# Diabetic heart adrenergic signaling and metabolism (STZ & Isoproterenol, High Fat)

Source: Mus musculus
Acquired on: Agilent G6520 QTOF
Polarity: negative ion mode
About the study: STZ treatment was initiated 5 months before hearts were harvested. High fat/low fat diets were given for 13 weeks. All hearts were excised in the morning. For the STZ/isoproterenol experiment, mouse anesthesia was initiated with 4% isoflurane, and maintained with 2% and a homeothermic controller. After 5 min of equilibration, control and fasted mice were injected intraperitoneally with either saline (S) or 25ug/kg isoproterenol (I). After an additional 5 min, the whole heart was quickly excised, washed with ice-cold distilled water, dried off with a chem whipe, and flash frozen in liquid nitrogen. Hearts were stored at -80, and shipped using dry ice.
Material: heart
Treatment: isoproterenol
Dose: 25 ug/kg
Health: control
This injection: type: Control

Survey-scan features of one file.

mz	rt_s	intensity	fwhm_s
204.012	569	2.5e3	24
525.105	569	2.2e3	16
262.963	569	1.8e3	15
354.012	569	1.7e3	8
619.035	569	1.2e3	12
635.955	569	1.1e3	21
309.204	569	8.6e2	28
397.051	570	2.5e3	19
455.008	570	1.7e3	15
204.048	570	1.4e3	12
183.005	570	1.3e3	30
246.968	570	9.7e2	13
619.042	570	9.4e2	11
228.053	571	1.5e3	27
282.946	571	1.4e3	19
406.139	571	1.2e3	60
284.946	571	1.1e3	20
371.981	572	2.6e3	30
450.992	572	1.7e3	20
590.226	572	1.5e3	18
488.963	572	1.4e3	18
597.987	572	1.2e3	19
417.016	572	1.2e3	18
461.013	572	9.0e2	5
306.983	572	8.9e2	20
474.970	572	8.5e2	16
264.981	573	3.5e3	24
463.020	573	1.7e3	16
452.991	573	1.4e3	18
373.980	573	1.3e3	21
562.007	573	1.2e3	12
520.984	573	1.1e3	8
465.915	573	1.1e3	8
309.051	573	8.6e2	8
312.985	574	3.1e3	22
578.933	574	1.0e3	11
819.548	575	1.6e3	96
469.926	575	8.6e2	9
138.046	576	1.9e3	18
354.016	576	1.3e3	10
472.973	576	1.1e3	16
872.523	576	1.0e3	26
805.451	576	9.7e2	21
560.967	576	8.0e2	14
411.969	577	1.6e3	22
429.936	577	1.2e3	20
266.978	577	1.1e3	21
330.951	578	4.0e3	25
322.937	578	1.3e3	17
832.548	578	1.1e3	11
446.862	578	1.0e3	24
991.930	578	9.2e2	49
535.897	578	8.1e2	22
830.483	578	8.0e2	22
370.941	579	2.0e3	21
378.953	579	1.9e3	24
436.914	579	1.3e3	10
256.222	579	1.3e3	74
332.949	579	1.2e3	20
455.002	579	1.0e3	5
459.977	579	9.4e2	19
324.935	579	8.6e2	12
284.252	580	1.6e3	52
418.944	580	1.2e3	13
428.898	580	1.1e3	15
390.905	580	1.1e3	25
123.020	580	9.0e2	15
388.906	581	1.8e3	27
436.909	581	1.8e3	21
442.115	581	9.4e2	50
125.000	582	4.3e3	16
494.866	582	1.1e3	21
539.117	582	1.1e3	19
142.011	582	1.0e3	18
288.878	582	1.0e3	10
801.443	582	8.5e2	28
269.950	583	1.8e3	21
246.965	583	1.7e3	35
164.968	583	1.5e3	30
820.434	583	1.3e3	30
769.461	583	1.3e3	35
784.458	583	1.1e3	45
247.030	583	9.2e2	27
188.058	583	8.0e2	6
405.137	584	3.2e3	53
294.888	584	2.8e3	20
162.950	584	2.1e3	24
864.541	584	1.7e3	64
400.849	584	1.3e3	15
599.207	584	1.2e3	57
765.490	584	1.0e3	49
328.955	584	9.2e2	8
524.276	585	2.0e3	18
335.919	585	1.5e3	22
156.945	585	1.4e3	30
327.216	585	1.2e3	33
272.073	585	8.5e2	16
180.916	586	3.2e3	26
176.972	586	2.6e3	38
156.944	586	1.5e3	7
